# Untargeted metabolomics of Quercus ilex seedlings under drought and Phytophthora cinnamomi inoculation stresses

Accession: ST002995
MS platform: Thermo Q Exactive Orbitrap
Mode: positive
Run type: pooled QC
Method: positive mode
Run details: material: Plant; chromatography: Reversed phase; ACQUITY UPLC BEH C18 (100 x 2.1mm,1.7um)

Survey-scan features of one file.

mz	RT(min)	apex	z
501.231	6.99	1.5e6	1
481.204	6.99	1.1e6	-
508.238	6.99	9.8e5	-
567.240	7.01	6.2e6	1
1040.744	7.01	5.5e6	1
528.858	7.01	2.6e6	2
527.247	7.01	1.2e6	-
189.127	7.01	1.1e6	-
351.141	7.02	7.2e6	1
107.085	7.02	6.5e6	-
255.090	7.02	5.3e6	-
287.116	7.02	3.8e6	-
171.138	7.02	2.9e6	-
227.125	7.02	1.2e6	-
277.177	7.02	9.6e5	-
346.185	7.02	9.2e5	-
515.245	7.02	9.1e5	-
266.172	7.02	8.6e5	-
553.225	7.04	3.1e6	-
641.256	7.04	3.1e6	1
439.229	7.04	2.8e6	1
233.151	7.04	2.2e6	-
473.236	7.04	1.8e6	-
291.120	7.04	1.4e6	-
231.135	7.05	7.3e6	1
523.214	7.05	5.0e6	1
499.214	7.05	4.8e6	1
249.146	7.05	2.1e6	-
477.232	7.05	1.3e6	-
549.230	7.05	1.1e6	-
581.256	7.05	1.0e6	-
217.083	7.05	8.3e5	-
237.146	7.06	7.3e6	1
466.264	7.06	7.3e6	1
215.164	7.06	4.5e6	-
137.132	7.06	3.5e6	-
631.201	7.06	2.1e6	1
483.219	7.06	1.8e6	-
317.195	7.06	1.5e6	-
653.183	7.06	1.5e6	-
244.096	7.06	1.4e6	-
227.164	7.06	1.3e6	-
497.237	7.06	1.1e6	-
635.266	7.06	1.1e6	-
254.211	7.06	9.2e5	-
543.240	7.08	7.5e6	1
191.143	7.08	6.9e6	1
363.310	7.08	3.2e6	-
195.174	7.08	3.1e6	-
213.184	7.08	2.0e6	-
235.094	7.08	1.1e6	-
619.235	7.08	8.8e5	-
595.143	7.09	9.1e5	-
401.287	7.10	4.9e6	1
393.188	7.10	3.8e6	1
221.153	7.10	2.6e6	-
209.114	7.10	2.5e6	-
423.235	7.10	1.7e6	-
243.135	7.10	1.2e6	-
187.132	7.10	1.1e6	-
413.214	7.10	9.8e5	-
191.104	7.12	2.6e6	-
493.204	7.12	2.2e6	-
259.096	7.12	1.1e6	-
399.271	7.13	2.8e6	1
214.089	7.13	2.4e6	1
133.049	7.13	1.3e6	-
649.282	7.14	8.0e6	1
318.122	7.14	1.9e6	2
644.327	7.14	1.8e6	-
539.282	7.14	1.5e6	-
482.190	7.16	9.0e6	2
295.102	7.16	8.9e6	1
614.316	7.16	7.4e6	1
145.049	7.16	6.3e6	-
433.206	7.16	6.1e6	1
151.111	7.16	5.7e6	-
516.128	7.16	5.5e6	1
415.195	7.16	4.9e6	1
597.289	7.16	4.8e6	1
283.153	7.16	4.5e6	1
259.081	7.16	4.3e6	-
942.452	7.16	4.0e6	1
85.028	7.16	3.7e6	-
291.038	7.16	3.4e6	-
397.185	7.16	3.4e6	1
501.172	7.16	3.3e6	1
97.028	7.16	3.2e6	-
508.274	7.16	3.2e6	-
163.060	7.16	3.1e6	-
547.169	7.16	2.7e6	1
115.039	7.16	2.5e6	-
129.054	7.16	2.4e6	-
589.196	7.16	2.1e6	-
241.070	7.16	1.9e6	-
265.091	7.16	1.8e6	-
313.164	7.16	1.7e6	-
379.174	7.16	1.5e6	-
195.086	7.16	1.5e6	-
312.128	7.16	1.4e6	-
260.072	7.16	1.3e6	2
331.174	7.16	1.3e6	-
109.028	7.16	1.3e6	-
531.192	7.16	1.2e6	1
223.060	7.16	9.8e5	-
344.155	7.16	9.6e5	-
561.193	7.16	9.5e5	-
159.117	7.16	9.4e5	-
121.298	7.16	8.7e5	-
277.091	7.16	8.7e5	-
533.202	7.16	8.3e5	-
385.292	7.17	8.5e6	1
363.310	7.17	3.6e6	1
325.273	7.17	2.0e6	-
267.157	7.17	1.8e6	-
559.214	7.17	1.5e6	-
325.128	7.17	1.4e6	-
529.204	7.17	1.3e6	-
345.299	7.17	1.1e6	-
524.248	7.17	1.1e6	-
289.252	7.17	9.0e5	-
441.245	7.19	1.9e6	1
74.060	7.19	1.2e6	-
474.192	7.19	8.7e5	-
447.222	7.20	6.8e6	1
464.248	7.20	4.4e6	1
243.088	7.20	2.4e6	-
439.230	7.20	2.2e6	1
621.287	7.20	1.5e6	-
312.152	7.20	1.3e6	-
225.109	7.20	9.7e5	-
175.148	7.21	2.1e6	-
193.158	7.21	1.7e6	-
526.264	7.21	1.3e6	-
267.098	7.21	1.2e6	-
411.199	7.21	9.7e5	-
545.329	7.23	4.9e6	1
531.219	7.23	3.7e6	1
529.261	7.23	2.5e6	1
513.230	7.23	2.0e6	-
559.271	7.23	1.0e6	-
260.091	7.23	9.0e5	-
183.138	7.24	3.8e6	-
533.189	7.24	3.4e6	1
265.104	7.24	2.1e6	-
475.200	7.24	2.1e6	2
463.216	7.24	2.0e6	-
429.209	7.24	1.9e6	-
933.428	7.24	1.6e6	-
502.149	7.24	1.3e6	1
165.127	7.24	1.2e6	-
201.148	7.24	1.1e6	-
439.193	7.24	1.0e6	-
513.266	7.24	8.5e5	-
137.132	7.25	6.8e6	1
547.344	7.25	5.3e6	1
223.130	7.25	4.3e6	-
221.153	7.25	4.0e6	-
399.271	7.25	2.6e6	1
317.195	7.25	2.5e6	-
244.096	7.25	1.7e6	2
307.263	7.25	1.4e6	-
243.135	7.25	1.4e6	-
81.070	7.25	1.3e6	-
449.238	7.25	1.3e6	-
147.117	7.25	1.2e6	-
113.059	7.25	1.1e6	-
124.120	7.25	1.0e6	-
253.143	7.27	5.6e6	1
127.111	7.27	5.0e6	-
271.154	7.27	3.4e6	1
107.085	7.27	3.0e6	-
279.156	7.27	2.5e6	-
235.132	7.27	2.2e6	-
351.141	7.27	1.9e6	-
343.284	7.27	1.8e6	1
395.240	7.27	1.2e6	-
361.294	7.27	1.2e6	1
641.314	7.27	1.2e6	1
288.180	7.27	1.1e6	-
255.090	7.27	9.8e5	-
271.085	7.28	6.8e6	-
423.235	7.28	3.2e6	1
235.094	7.28	1.6e6	-
231.096	7.28	1.5e6	-
605.256	7.28	1.3e6	-
237.148	7.28	1.2e6	-
241.140	7.28	1.2e6	-
553.262	7.28	1.2e6	-
221.114	7.28	1.2e6	-
267.193	7.28	1.1e6	-
135.080	7.28	9.2e5	-
543.240	7.29	7.9e6	1
123.044	7.29	6.3e6	-
515.224	7.29	6.1e6	1
575.245	7.29	2.9e6	1
224.128	7.29	2.6e6	-
533.235	7.29	1.7e6	1
575.281	7.29	1.5e6	1
510.269	7.29	1.4e6	-
105.033	7.29	1.2e6	-
389.180	7.29	9.0e5	-
239.200	7.31	1.8e6	-
279.193	7.31	1.6e6	-
679.329	7.31	1.5e6	1
487.215	7.31	1.1e6	-
327.158	7.32	3.0e6	-
345.169	7.32	2.0e6	-
362.195	7.32	1.7e6	-
137.059	7.32	1.1e6	-
252.157	7.32	1.0e6	-
657.347	7.32	9.4e5	-
309.203	7.32	8.5e5	-
644.951	7.33	1.6e6	2
149.997	7.33	1.1e6	-
357.260	7.35	1.3e6	-
499.214	7.36	7.5e6	1
129.054	7.36	2.3e6	-
555.277	7.36	2.0e6	-
525.230	7.36	1.6e6	-
494.259	7.36	1.4e6	1
425.214	7.36	1.0e6	-
437.214	7.36	8.4e5	-
483.219	7.37	1.8e6	1
547.251	7.37	1.4e6	-
517.240	7.37	1.4e6	1
268.188	7.37	1.2e6	-
237.184	7.37	1.1e6	-
214.180	7.37	1.0e6	-
637.154	7.39	2.8e6	1
659.136	7.39	2.7e6	1
255.090	7.39	2.6e6	-
343.284	7.39	1.8e6	1
249.109	7.39	1.6e6	-
277.177	7.39	1.5e6	1
477.246	7.39	1.1e6	-
513.230	7.40	1.6e6	1
457.203	7.40	1.5e6	-
615.206	7.40	1.4e6	-
637.188	7.40	1.4e6	-
317.195	7.40	1.3e6	-
223.169	7.40	1.2e6	-
339.177	7.40	1.1e6	-
225.109	7.40	9.8e5	-
531.277	7.40	8.4e5	-
251.161	7.42	7.0e6	1
577.224	7.42	5.3e6	1
213.146	7.42	4.2e6	-
231.135	7.42	2.8e6	1
193.158	7.42	2.1e6	-
211.169	7.42	1.9e6	-
525.362	7.42	1.3e6	1
175.148	7.42	1.2e6	-
548.347	7.42	1.2e6	-
245.151	7.42	8.4e5	-
279.193	7.43	2.5e6	-
225.148	7.43	1.2e6	-
653.219	7.43	1.1e6	1
443.224	7.43	8.6e5	-
439.193	7.44	3.4e6	1
291.120	7.44	2.0e6	-
116.983	7.44	1.2e6	-
641.313	7.44	9.7e5	1
177.163	7.46	8.0e6	1
195.174	7.46	4.5e6	-
238.177	7.46	4.0e6	-
216.195	7.46	2.7e6	-
701.492	7.47	2.6e6	2
485.235	7.47	1.4e6	1
690.502	7.47	1.0e6	2
679.510	7.47	9.8e5	2
487.214	7.49	6.4e6	1
348.201	7.49	1.5e6	-
482.259	7.49	9.5e5	-
231.099	7.50	4.2e6	1
507.220	7.50	1.1e6	-
542.259	7.50	8.6e5	-
125.986	7.51	6.7e6	-
541.224	7.51	4.1e6	1
439.229	7.51	3.2e6	-
301.273	7.51	9.2e5	-
341.266	7.53	2.2e6	1
149.023	7.54	8.1e6	-
223.096	7.54	7.5e6	-
466.264	7.54	4.3e6	1
181.049	7.54	1.7e6	-
539.282	7.54	1.5e6	-
501.230	7.54	1.4e6	1
609.287	7.54	1.2e6	-
485.201	7.54	1.1e6	-
507.183	7.54	1.0e6	-
541.298	7.54	8.3e5	1
545.328	7.55	2.4e6	1
163.039	7.55	1.9e6	-
531.276	7.55	1.6e6	1
381.260	7.55	1.4e6	1
188.200	7.57	2.5e6	-
307.263	7.57	2.4e6	1
758.034	7.58	3.0e6	2
235.169	7.58	2.5e6	-
267.195	7.58	1.5e6	-
253.179	7.58	1.3e6	-
519.183	7.58	1.1e6	1
736.053	7.58	1.1e6	2
747.044	7.58	1.1e6	2
413.214	7.58	1.0e6	-
289.252	7.58	9.8e5	-
325.273	7.58	9.4e5	-
361.294	7.58	9.4e5	-
339.177	7.59	7.7e6	1
547.214	7.59	5.6e6	1
233.151	7.59	2.8e6	-
193.158	7.59	2.6e6	1
239.200	7.59	2.1e6	-
334.222	7.59	1.1e6	-
203.179	7.61	8.1e6	1
423.234	7.61	5.1e6	1
527.245	7.61	3.4e6	1
221.190	7.61	3.1e6	1
585.193	7.61	2.0e6	-
147.117	7.61	1.7e6	-
181.122	7.62	7.2e6	1
199.133	7.62	5.6e6	1
439.229	7.62	4.8e6	1
219.174	7.62	2.1e6	1
213.148	7.62	1.6e6	-
201.163	7.64	2.0e6	-
639.298	7.64	1.9e6	1
409.161	7.64	1.2e6	-
369.169	7.64	1.2e6	-
393.187	7.64	8.9e5	-
617.316	7.64	8.3e5	-
263.164	7.65	4.6e6	1
683.266	7.65	1.7e6	-
491.224	7.65	1.6e6	-
575.282	7.65	1.4e6	1
529.262	7.65	1.2e6	-
447.219	7.65	8.6e5	-
195.174	7.66	2.6e6	-
177.163	7.66	2.3e6	-
814.576	7.66	1.9e6	2
515.283	7.66	1.7e6	1
213.184	7.66	1.7e6	-
243.099	7.66	9.1e5	-
269.208	7.66	8.9e5	-
537.266	7.68	8.1e6	1
345.154	7.68	1.4e6	-
249.146	7.68	1.3e6	-
277.119	7.68	1.1e6	-
183.138	7.68	8.5e5	-
532.311	7.68	8.5e5	-
180.135	7.69	6.5e6	-
763.162	7.69	1.2e6	-
741.180	7.69	1.1e6	-
223.130	7.70	1.1e6	-
186.221	7.70	9.0e5	-
277.177	7.72	3.3e6	1
485.235	7.72	1.0e6	-
233.151	7.73	3.3e6	-
184.985	7.73	2.6e6	-
175.148	7.73	1.5e6	-
871.118	7.74	9.0e5	2
579.219	7.74	8.9e5	-
499.214	7.76	1.3e6	-
459.219	7.76	1.3e6	-
541.225	7.76	1.1e6	-
203.179	7.77	5.4e6	1
423.234	7.77	5.2e6	1
555.277	7.77	3.4e6	1
279.193	7.77	3.3e6	1
455.224	7.77	1.9e6	-
701.146	7.77	1.2e6	1
281.208	7.77	1.1e6	-
673.391	7.77	9.6e5	-
363.310	7.79	3.9e6	1
327.289	7.79	2.7e6	1
291.268	7.79	2.1e6	1
345.299	7.79	1.4e6	1
309.278	7.79	1.3e6	1
541.297	7.80	9.3e5	-
505.203	7.80	8.9e5	-
475.193	7.81	6.8e6	1
245.151	7.81	1.7e6	-
763.162	7.81	1.4e6	-
535.250	7.81	1.4e6	-
741.180	7.81	1.2e6	-
205.158	7.81	1.1e6	-
283.081	7.81	9.8e5	-
601.261	7.81	9.1e5	-
268.188	7.83	1.1e6	-
172.169	7.83	8.5e5	-
231.135	7.84	3.0e6	1
543.313	7.84	8.8e5	-
227.104	7.85	2.5e6	-
165.127	7.85	2.3e6	-
257.174	7.85	2.1e6	-
243.159	7.85	1.8e6	-
147.117	7.85	1.4e6	-
229.143	7.85	1.1e6	-
246.170	7.85	1.1e6	-
